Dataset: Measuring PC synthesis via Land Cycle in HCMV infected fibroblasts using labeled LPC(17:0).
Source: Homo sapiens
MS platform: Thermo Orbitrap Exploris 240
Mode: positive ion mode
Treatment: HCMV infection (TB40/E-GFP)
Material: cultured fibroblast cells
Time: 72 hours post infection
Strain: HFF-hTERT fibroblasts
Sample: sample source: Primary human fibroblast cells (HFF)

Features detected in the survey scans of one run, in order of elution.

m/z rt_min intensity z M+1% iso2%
1049.0194 14.12 2.7e5 1 56 23
807.7688 14.12 2.4e5 1 57 -
1548.4401 14.12 1.8e5 1 134 80
969.8819 14.12 6.6e4 - - -
835.2378 14.12 4.4e4 - - -
1040.9660 14.12 4.3e4 - - -
499.4035 14.12 4.3e4 - - -
1276.8539 14.13 6.2e4 2 237 -
904.8315 14.14 1.2e5 - - -
447.1561 14.14 5.7e4 - - -
593.4659 14.14 4.5e4 - - -
1075.0357 14.16 3.7e5 1 70 28
258.2701 14.16 8.9e4 - - -
1032.9883 14.16 4.5e4 - - -
995.8962 14.19 1.4e5 1 62 25
1061.0195 14.19 8.7e4 1 71 -
806.7741 14.20 1.2e5 - - -
890.8673 14.20 9.1e4 1 75 -
811.7296 14.20 8.9e4 1 68 -
495.2716 14.21 5.0e4 - - -
907.2585 14.21 4.9e4 - - -
1016.9568 14.23 3.1e5 1 89 28
1101.0514 14.23 2.2e5 1 88 28
882.8048 14.23 1.5e5 1 64 -
966.8988 14.23 8.7e4 1 84 -
1457.2715 14.23 6.8e4 1 88 83
887.7602 14.23 6.1e4 1 90 -
1087.0362 14.23 5.6e4 1 78 -
1021.9123 14.24 8.0e4 1 81 -
313.2736 14.24 4.4e4 - - -
1313.8634 14.25 8.3e4 2 126 -
1042.9727 14.25 6.2e4 1 91 -
690.4993 14.25 4.8e4 - - -
486.3021 14.27 4.9e4 - - -
703.5843 14.28 7.7e4 - - -
852.8521 14.28 7.6e4 - - -
773.7136 14.28 6.3e4 - - -
968.8631 14.28 6.2e4 - - -
768.7584 14.28 4.7e4 - - -
794.7740 14.31 1.4e5 1 57 -
